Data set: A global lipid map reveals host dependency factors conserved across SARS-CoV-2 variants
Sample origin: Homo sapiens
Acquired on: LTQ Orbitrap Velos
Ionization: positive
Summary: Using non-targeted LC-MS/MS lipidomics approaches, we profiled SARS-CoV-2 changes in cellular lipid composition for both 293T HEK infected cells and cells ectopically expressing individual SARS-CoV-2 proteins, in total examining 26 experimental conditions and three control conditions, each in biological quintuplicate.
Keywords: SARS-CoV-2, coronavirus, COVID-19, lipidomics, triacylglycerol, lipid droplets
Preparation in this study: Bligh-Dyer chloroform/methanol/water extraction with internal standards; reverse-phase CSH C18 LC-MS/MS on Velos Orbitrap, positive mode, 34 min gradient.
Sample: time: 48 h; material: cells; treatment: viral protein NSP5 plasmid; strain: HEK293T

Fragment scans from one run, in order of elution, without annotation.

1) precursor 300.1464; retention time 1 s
mz,intensity
71.0483,3
78.9983,9
83.0841,6
111.0445,8
123.0784,6
123.9907,4
165.1271,9
221.2136,3
237.0782,13
243.2404,8
254.3125,15
255.1578,5
263.1597,21
268.2947,53
269.2156,11
281.0534,3
282.1752,59
283.1709,100
283.8232,13

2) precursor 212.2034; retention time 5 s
mz,intensity
122.0954,4
123.1661,14
136.1262,55
137.0833,7
138.1472,20
153.1923,69
166.1866,4
179.1465,49
180.0876,18
194.1660,100
195.1104,28

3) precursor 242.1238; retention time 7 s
mz,intensity
82.0746,5
118.9325,9
156.1086,6
170.9979,12
182.1398,7
200.1039,14
207.1974,62
224.2134,100
225.1750,21

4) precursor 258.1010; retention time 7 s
mz,intensity
100.0062,2
106.1107,1
132.8765,2
139.9299,1
144.8204,1
180.0191,2
191.0066,2
258.0975,100

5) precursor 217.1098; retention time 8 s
mz,intensity
59.0442,9
85.0632,2
125.0337,4
129.1073,5
155.0628,100
173.0602,78
199.1125,84

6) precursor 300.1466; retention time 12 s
mz,intensity
99.1328,10
106.1159,11
137.1324,5
138.1040,20
139.0152,13
215.0709,2
244.2980,15
250.0566,13
258.3161,27
268.2668,44
269.2114,10
275.9191,9
282.3142,71
283.1884,100

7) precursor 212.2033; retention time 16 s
mz,intensity
105.0631,7
124.0179,3
136.1780,79
140.0775,8
141.0856,16
164.1707,34
179.2328,28
195.0726,100

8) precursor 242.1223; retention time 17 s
mz,intensity
100.0737,4
142.1434,27
156.0156,11
156.9430,27
182.1757,28
184.1366,6
189.1203,13
207.2435,24
208.1918,6
214.2397,7
224.2441,100
225.1097,95

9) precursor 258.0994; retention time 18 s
mz,intensity
146.1197,2
170.7938,2
186.0603,2
233.8527,2
258.0974,100

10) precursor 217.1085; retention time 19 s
mz,intensity
121.1371,6
129.1472,3
155.0688,100
157.0701,19
158.0585,10
199.1826,90

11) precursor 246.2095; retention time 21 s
mz,intensity
105.0748,12
149.1022,11
162.0562,4
187.1630,6
229.1451,100

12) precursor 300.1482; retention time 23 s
mz,intensity
83.0663,2
96.1209,9
156.9466,9
166.0868,13
255.1981,8
282.3231,99
283.2888,100

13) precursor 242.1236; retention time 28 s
mz,intensity
125.0888,1
134.8442,1
145.8852,1
207.1397,2
224.1661,2
242.1218,100

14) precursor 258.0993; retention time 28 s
mz,intensity
110.9222,2
126.8457,2
172.0760,2
194.0334,2
225.0439,2
227.2781,2
258.0974,100

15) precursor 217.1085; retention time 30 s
mz,intensity
88.9187,4
123.9969,5
129.0888,13
130.0842,4
155.1629,60
158.0715,4
173.1634,100
199.0224,91

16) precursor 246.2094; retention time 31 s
mz,intensity
126.7789,27
136.1483,7
138.1977,4
152.7038,34
228.2778,100

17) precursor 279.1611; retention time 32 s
mz,intensity
129.1198,30
135.0706,5
148.9603,100
157.1979,9
167.2032,5
173.1748,14
185.0160,29
196.9030,31
201.1957,5
203.0919,9
205.1851,94
219.1217,13
220.9626,20
223.1329,4
224.2130,5
235.1242,12
243.1930,32
251.0378,8
260.0558,9
261.2882,47

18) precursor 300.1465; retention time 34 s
mz,intensity
99.1241,11
137.0797,3
210.0466,48
214.9156,9
232.1861,3
238.9457,7
241.7494,14
243.2841,28
256.2018,15
282.3313,100

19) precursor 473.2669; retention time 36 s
mz,intensity
167.1758,20
184.0677,20
243.1133,5
251.2071,22
267.2888,85
269.2442,21
295.2521,6
308.9808,12
323.0361,26
331.0520,28
343.2500,18
345.2186,19
385.1255,13
391.2671,29
404.7983,17
413.2438,6
414.9997,100
437.2001,7
441.2377,10
455.3520,100
456.4766,17

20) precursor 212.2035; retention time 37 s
mz,intensity
69.1004,33
86.1037,49
100.0101,42
136.0988,91
140.1800,42
141.1827,60
153.1842,50
153.9339,25
179.2239,100
180.1147,42
194.1819,26

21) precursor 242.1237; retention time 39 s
mz,intensity
80.9034,15
125.9515,2
149.1940,7
157.1819,9
184.1877,16
210.0728,16
214.2033,18
224.2671,42
225.1956,100

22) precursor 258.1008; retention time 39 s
mz,intensity
107.9029,2
110.1405,2
126.1302,2
126.9264,2
227.2852,2
250.0145,2
258.0975,100

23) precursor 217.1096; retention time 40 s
mz,intensity
83.0400,4
105.0056,3
110.9867,24
128.1599,5
143.0234,8
155.0524,100
173.0459,51
199.1306,48

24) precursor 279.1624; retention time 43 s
mz,intensity
75.0555,3
109.0551,21
111.0805,11
113.1497,15
119.0749,7
123.0951,12
129.0789,16
148.9797,100
150.8430,10
160.9453,9
167.1142,25
175.1151,6
198.9789,17
201.1355,4
203.1236,19
205.0936,79
218.9332,19
235.2474,17
243.2601,20
261.2486,93

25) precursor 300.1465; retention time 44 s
mz,intensity
95.0968,22
137.0642,17
175.9670,3
212.1896,4
225.0543,5
244.2773,10
254.2280,3
264.2597,12
268.2892,62
269.1707,11
282.3439,60
283.1990,100

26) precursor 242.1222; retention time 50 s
mz,intensity
80.9705,3
157.0882,11
182.0242,4
224.1823,30
225.2585,100

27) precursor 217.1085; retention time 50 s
mz,intensity
95.0935,4
111.1365,31
143.1337,5
155.1189,50
156.9475,5
158.0844,7
173.1537,100
199.1077,70
200.2030,16

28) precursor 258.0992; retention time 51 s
mz,intensity
94.9875,2
125.8705,2
227.9025,2
247.7591,2
251.0081,2
258.0973,100

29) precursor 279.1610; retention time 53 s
mz,intensity
93.0721,34
149.9085,36
153.0520,32
154.0972,30
159.1445,36
178.9789,38
220.9724,100
269.1846,38

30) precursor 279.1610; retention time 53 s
mz,intensity
81.1175,9
127.0861,7
132.9488,4
149.0816,48
151.0129,14
153.1431,2
155.1265,2
166.9663,22
173.0997,3
179.0630,3
187.0343,4
189.2181,13
204.2491,4
205.0831,100
220.9818,8
223.1523,38
233.2703,5
251.2332,3
261.2259,44

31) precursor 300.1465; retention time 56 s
mz,intensity
88.0488,6
90.0742,4
111.0699,6
169.0137,6
218.0900,9
224.0954,2
225.2643,3
242.2607,3
258.1222,22
273.3421,7
282.2607,71
283.1903,100
284.1278,3

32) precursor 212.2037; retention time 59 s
mz,intensity
72.0963,86
86.1014,100
122.1151,16
136.1104,76
194.1936,15

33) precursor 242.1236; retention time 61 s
mz,intensity
126.0817,5
142.1831,100
181.0354,20
182.2148,17
207.2204,57
214.1361,16
224.1750,85
225.1520,68

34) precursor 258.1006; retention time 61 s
mz,intensity
169.0310,2
249.2328,2
258.0971,100

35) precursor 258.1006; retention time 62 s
mz,intensity
103.1027,8
143.1868,60
198.2480,100
223.2787,51
231.0824,88
239.2810,61

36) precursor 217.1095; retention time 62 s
mz,intensity
85.0773,9
111.0071,3
125.0864,6
128.9427,5
130.1686,4
155.0860,58
173.1711,73
175.8885,7
199.1494,100

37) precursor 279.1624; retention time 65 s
mz,intensity
123.1400,5
125.0374,4
138.9618,7
149.0818,58
167.1308,7
181.1721,4
187.1275,11
196.9984,20
197.8654,3
199.2499,4
205.0639,100
219.0901,32
221.1848,27
250.3015,16
261.1109,87
262.1672,20

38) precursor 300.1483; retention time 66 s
mz,intensity
97.0917,3
100.0899,7
123.0132,18
152.0853,8
179.0854,9
197.1779,8
215.0732,19
218.0132,2
255.2406,7
258.2946,6
269.2386,15
282.3205,83
283.2778,100

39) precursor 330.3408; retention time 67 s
mz,intensity
104.9927,2
106.0864,1
121.9455,1
145.1048,2
160.1226,1
186.0596,2
189.0439,1
196.1099,1
210.0050,1
263.0105,1
265.2620,1
267.1526,1
269.2678,2
305.9173,1
330.3383,100

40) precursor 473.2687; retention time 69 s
mz,intensity
122.0356,22
128.9250,7
243.1502,5
255.2093,34
305.1087,16
341.1565,24
352.9363,25
373.3035,5
379.4060,22
390.0122,11
391.0641,17
401.2205,4
413.9386,12
414.8458,100
437.2527,17
438.4476,26
456.1630,65

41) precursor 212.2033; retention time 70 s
mz,intensity
90.9703,9
100.0368,15
141.1879,9
153.1471,49
155.1647,23
166.2114,26
170.0905,7
178.1742,20
195.2072,100

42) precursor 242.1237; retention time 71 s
mz,intensity
125.1065,5
198.2527,37
207.2258,68
223.0406,42
224.2716,100
225.2494,42

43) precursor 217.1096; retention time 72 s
mz,intensity
107.1111,6
111.0867,20
155.0742,42
173.1534,100
189.2023,6
199.1431,79

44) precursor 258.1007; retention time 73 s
mz,intensity
100.0251,2
101.0771,2
119.0525,2
154.1364,2
173.8736,2
173.9363,2
214.8662,2
258.0971,100

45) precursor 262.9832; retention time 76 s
mz,intensity
105.0725,100
137.1692,45
141.1610,5
163.0052,10
167.1864,39
205.0673,7
207.0602,11

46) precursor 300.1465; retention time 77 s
mz,intensity
114.9995,3
129.1513,8
160.0213,3
176.1222,5
199.2368,4
204.1063,3
216.2758,8
226.0991,8
227.1993,12
230.2348,10
238.1500,4
265.0942,10
281.2337,13
282.3329,100
283.3351,83

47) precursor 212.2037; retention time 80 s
mz,intensity
86.0962,35
122.1474,21
136.0530,24
140.1718,26
141.1410,37
153.1464,62
170.1859,12
177.1271,4
180.1898,14
195.2297,100

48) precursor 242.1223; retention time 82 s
mz,intensity
127.1686,7
142.1534,16
174.0179,3
196.1693,11
207.2451,12
224.2369,43
225.1386,100

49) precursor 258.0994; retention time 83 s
mz,intensity
100.8610,2
108.1403,2
149.0276,2
258.0974,100

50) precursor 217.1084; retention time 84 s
mz,intensity
109.1192,4
125.0296,6
129.1378,14
155.1292,100
157.8896,8
173.1372,34
199.1744,38

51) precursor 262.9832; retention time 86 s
mz,intensity
104.9688,53
109.0321,8
132.0968,32
151.1720,4
165.0916,5
203.1209,78
221.9780,13
245.1960,54
246.1440,100

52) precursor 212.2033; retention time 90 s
mz,intensity
86.0938,100
136.1493,54
140.1471,14
141.1348,13
148.1965,11
194.2058,61
195.1701,46

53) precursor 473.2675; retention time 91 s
mz,intensity
137.0037,25
197.0137,16
211.1768,33
222.1037,34
237.8354,11
255.1717,47
313.2482,13
323.1071,71
333.0522,20
341.0871,62
355.0252,18
365.2802,21
391.2405,82
405.0159,64
413.1985,22
414.1699,29
415.3641,68
429.1606,24
437.1196,30
440.9619,12
455.2847,100
456.5025,29

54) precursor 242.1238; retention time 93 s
mz,intensity
157.1279,6
168.0236,2
182.2365,18
206.1944,23
225.2316,100

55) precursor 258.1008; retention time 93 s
mz,intensity
96.9234,2
110.9765,2
136.1777,2
181.1535,2
194.0961,2
221.8124,2
222.0101,2
258.0971,100

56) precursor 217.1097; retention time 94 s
mz,intensity
82.9722,11
109.0608,8
155.1120,68
173.1765,100
176.0376,4
199.1304,68

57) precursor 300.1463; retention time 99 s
mz,intensity
99.0560,100
109.1202,11
200.0719,12
212.7540,84
214.1209,32
214.9848,10
240.2821,13
263.7726,9
273.1411,38
281.3078,55
283.2400,42

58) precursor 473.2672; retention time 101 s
mz,intensity
196.9307,11
223.1564,10
243.1184,12
246.2173,39
251.2171,12
269.0652,48
281.1453,28
331.1020,10
353.1208,14
357.0903,18
370.2274,13
381.1609,10
386.9443,22
388.8677,24
390.9503,100
405.2885,45
412.9444,31
415.2235,64
427.1006,64
429.1315,44
455.2013,17
456.3028,18

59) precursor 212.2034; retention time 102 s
mz,intensity
101.1306,9
136.1470,64
150.0666,40
166.0577,9
171.0109,52
176.1300,26
178.1855,63
180.1167,12
184.1879,23
194.2483,100
195.2332,78

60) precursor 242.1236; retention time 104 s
mz,intensity
144.1902,3
197.1278,8
200.1284,18
201.0605,42
207.2375,16
223.2608,31
224.1854,100
225.1674,81

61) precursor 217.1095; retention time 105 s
mz,intensity
87.0529,4
111.0022,9
125.1281,13
129.1255,8
129.9571,6
143.1433,17
155.0717,45
157.1909,6
157.9937,5
159.1376,3
173.1356,100
175.0356,4
199.1817,81

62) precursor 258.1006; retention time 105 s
mz,intensity
109.1450,2
117.8433,2
118.1381,2
209.0714,2
229.9375,2
258.0976,100

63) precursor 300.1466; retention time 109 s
mz,intensity
67.0911,4
72.0823,4
98.9983,7
165.0475,2
183.1942,6
212.1852,7
215.0850,4
239.2669,3
240.2210,21
240.9812,9
244.1518,7
258.2897,5
268.3094,69
273.2804,9
281.2559,16
282.3196,48
283.2035,100
283.9180,7
